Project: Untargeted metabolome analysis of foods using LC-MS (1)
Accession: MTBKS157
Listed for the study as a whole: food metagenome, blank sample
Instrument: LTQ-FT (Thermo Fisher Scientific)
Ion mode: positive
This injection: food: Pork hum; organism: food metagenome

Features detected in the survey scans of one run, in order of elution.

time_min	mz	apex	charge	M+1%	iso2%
65.36	519.740	6.5e4	-	-	-
65.44	511.754	5.8e4	2	87	-
65.47	966.526	4.7e4	-	-	-
65.51	502.350	3.8e4	-	-	-
65.54	965.510	1.1e5	-	-	-
65.54	970.486	8.4e4	2	103	-
65.54	748.640	5.7e4	-	-	-
65.54	963.999	3.3e4	-	-	-
65.54	800.476	2.9e4	-	-	-
65.54	941.158	2.7e4	-	-	-
65.57	1056.589	2.1e5	1	58	20
65.57	1057.589	1.1e5	1	39	-
65.61	944.037	1.7e5	-	-	-
65.61	943.090	1.4e5	-	-	-
65.61	944.936	1.1e5	-	-	-
65.61	945.202	1.0e5	-	-	-
65.61	964.821	1.0e5	-	-	-
65.61	945.802	9.6e4	-	-	-
65.61	941.515	6.5e4	2	74	-
65.61	560.320	5.8e4	-	-	-
65.61	966.110	4.6e4	-	-	-
65.61	941.931	3.9e4	3	134	-
65.61	941.675	3.8e4	3	127	-
65.61	971.993	3.7e4	-	-	-
65.65	944.244	1.9e5	-	-	-
65.65	943.954	1.9e5	-	-	-
65.65	945.026	1.0e5	-	-	-
65.65	188.713	1.0e5	-	-	-
65.65	967.394	8.9e4	-	-	-
65.65	942.936	8.3e4	-	-	-
65.65	747.089	7.8e4	-	-	-
65.65	677.018	7.3e4	-	-	-
65.65	673.218	7.2e4	-	-	-
65.65	846.054	7.1e4	-	-	-
65.65	939.539	4.7e4	-	-	-
65.65	188.914	4.5e4	-	-	-
65.65	1125.876	4.1e4	-	-	-
65.65	941.848	3.8e4	3	138	-
65.65	946.922	3.1e4	-	-	-
65.65	940.990	2.8e4	-	-	-
65.71	843.094	1.2e5	-	-	-
65.71	948.523	1.1e5	1	30	-
65.71	562.071	9.5e4	-	-	-
65.71	519.210	8.9e4	-	-	-
65.71	562.949	8.9e4	-	-	-
65.71	945.112	8.8e4	-	-	-
65.71	612.645	7.9e4	-	-	-
65.71	536.335	7.7e4	-	-	-
65.71	516.973	7.0e4	-	-	-
65.71	935.337	4.4e4	-	-	-
65.71	613.781	4.3e4	-	-	-
65.71	948.310	4.3e4	-	-	-
65.71	941.425	3.9e4	3	113	-
65.71	939.286	2.9e4	-	-	-
65.71	947.191	2.8e4	-	-	-
65.74	517.716	9.4e4	-	-	-
65.74	614.736	9.0e4	-	-	-
65.74	942.792	7.9e4	-	-	-
65.74	563.831	6.3e4	-	-	-
65.74	963.492	5.6e4	-	-	-
65.74	1122.345	5.2e4	-	-	-
65.74	941.245	4.6e4	-	-	-
65.74	406.316	4.3e4	-	-	-
65.74	941.079	4.2e4	-	-	-
65.78	970.487	7.3e4	-	-	-
65.78	959.689	5.8e4	-	-	-
65.78	213.148	5.3e4	-	-	-
65.78	496.375	5.3e4	-	-	-
65.78	945.890	5.0e4	-	-	-
65.78	940.731	3.7e4	-	-	-
65.78	940.560	3.1e4	-	-	-
65.82	971.478	8.7e4	-	-	-
65.82	610.567	4.3e4	-	-	-
65.85	963.000	8.8e4	2	105	-
65.92	444.308	5.2e4	-	-	-
65.94	927.498	1.4e5	1	51	-
65.94	344.280	4.7e4	-	-	-
65.94	966.516	4.6e4	-	-	-
66.00	957.506	2.3e5	1	51	23
66.07	313.237	7.0e4	1	22	-
66.07	295.227	4.2e4	-	-	-
66.07	353.230	1.8e4	-	-	-
66.07	440.273	1.3e4	-	-	-
66.10	298.274	5.6e4	1	26	-
66.10	610.561	1.5e4	-	-	-
66.10	344.243	1.4e4	-	-	-
66.19	811.448	4.0e4	1	49	-
66.23	1029.527	6.3e4	1	54	21
66.23	1017.532	1.3e4	-	-	-
66.28	853.457	1.6e5	1	55	20
66.32	795.452	1.0e5	1	45	-
66.32	955.480	1.6e4	-	-	-
66.35	230.248	3.0e4	-	-	-
66.43	999.516	1.7e4	1	63	-
66.46	595.286	1.4e4	-	-	-
66.50	649.391	1.5e4	-	-	-
66.54	536.334	1.7e5	1	30	6
66.54	391.284	2.5e4	1	32	-
66.54	474.280	1.3e4	-	-	-
66.59	960.548	2.3e4	1	69	-
66.59	501.144	2.1e4	-	-	-
66.65	518.308	1.3e4	-	-	-
66.70	494.288	4.2e4	1	30	-
66.70	311.222	1.3e4	-	-	-
66.75	476.276	9.0e4	1	28	-
66.75	852.469	1.5e4	-	-	-
66.75	343.266	1.3e4	-	-	-
66.75	517.717	1.3e4	-	-	-
66.79	1092.565	4.7e4	1	50	-
66.79	767.454	2.7e4	1	41	-
66.79	635.414	2.4e4	-	-	-
66.79	519.209	1.7e4	-	-	-
66.79	617.403	1.6e4	-	-	-
66.79	967.411	1.5e4	-	-	-
66.79	378.248	1.3e4	-	-	-
66.82	603.314	6.1e4	1	34	-
66.82	490.257	2.3e4	-	-	-
66.82	344.242	2.0e4	-	-	-
66.82	497.199	1.7e4	-	-	-
66.85	394.225	9.3e4	1	18	-
66.85	359.188	4.3e4	1	16	-
66.85	770.415	3.4e4	1	41	-
66.85	928.527	2.7e4	-	-	-
66.85	472.144	2.2e4	-	-	-
66.85	753.388	1.6e4	-	-	-
66.85	379.189	1.6e4	-	-	-
66.85	1001.518	1.5e4	-	-	-
66.85	418.225	1.4e4	-	-	-
66.85	440.273	1.4e4	-	-	-
66.88	399.181	1.5e4	-	-	-
66.88	775.373	1.3e4	-	-	-
66.91	331.247	3.7e4	-	-	-
66.91	658.318	2.2e4	-	-	-
66.91	724.468	1.9e4	-	-	-
66.91	750.200	1.8e4	-	-	-
66.91	745.387	1.5e4	-	-	-
66.96	914.517	3.0e4	-	-	-
66.96	610.566	1.4e4	-	-	-
67.00	348.274	3.2e4	-	-	-
67.00	749.443	2.3e4	-	-	-
67.00	242.284	2.0e4	-	-	-
67.05	213.148	3.1e4	-	-	-
67.05	658.819	1.7e4	-	-	-
67.09	313.237	5.4e4	1	22	-
67.09	295.226	3.0e4	1	29	-
67.09	962.232	1.7e4	-	-	-
67.13	444.306	4.8e4	1	20	-
67.13	979.487	4.1e4	1	48	-
67.13	534.318	3.8e4	1	23	-
67.17	353.229	1.9e4	-	-	-
67.17	750.205	1.5e4	-	-	-
67.20	577.276	2.0e4	-	-	-
67.24	595.287	4.6e4	1	31	-
67.24	883.465	3.4e4	1	65	-
67.24	324.207	2.5e4	-	-	-
67.24	584.326	2.3e4	-	-	-
67.24	1046.548	2.3e4	-	-	-
67.24	1051.508	1.7e4	-	-	-
67.29	345.138	4.7e4	-	-	-
67.32	343.295	2.1e4	-	-	-
67.32	814.555	1.4e4	1	50	-
67.35	409.295	7.7e4	1	24	-
67.35	602.338	4.3e4	-	-	-
67.38	899.500	8.7e4	1	50	-
67.38	583.323	7.1e4	-	-	-
67.38	1001.531	6.0e4	1	54	-
67.38	834.582	1.2e4	-	-	-
67.42	405.284	2.7e4	-	-	-
67.42	679.321	1.7e4	2	102	-
67.42	797.467	1.3e4	-	-	-
67.50	631.276	5.4e4	-	-	-
67.50	985.532	2.5e4	-	-	-
67.50	504.310	2.4e4	-	-	-
67.54	496.748	4.8e4	2	65	-
67.54	931.549	3.3e4	-	-	-
67.54	355.230	2.0e4	-	-	-
67.57	536.334	2.1e5	1	38	-
67.57	331.248	4.3e4	-	-	-
67.62	932.487	1.6e5	2	89	-
67.62	496.376	1.4e5	-	-	-
67.62	750.202	6.5e4	-	-	-
67.62	918.544	6.2e4	-	-	-
67.62	1120.589	6.1e4	-	-	-
67.62	504.734	4.6e4	-	-	-
67.62	846.078	4.1e4	-	-	-
67.62	847.061	3.9e4	-	-	-
67.62	839.158	3.9e4	-	-	-
67.62	912.646	3.6e4	-	-	-
67.66	1026.576	1.7e5	1	73	-
67.66	763.465	1.7e5	1	43	-
67.66	967.418	1.0e5	-	-	-
67.66	913.968	9.2e4	1	57	-
67.66	591.427	8.8e4	-	-	-
67.66	961.991	8.5e4	-	-	-
67.66	562.951	7.9e4	-	-	-
67.66	940.478	7.5e4	2	95	-
67.66	912.965	7.3e4	-	-	-
67.66	748.640	6.0e4	-	-	-
67.66	1124.109	5.3e4	-	-	-
67.66	912.803	4.9e4	3	185	-
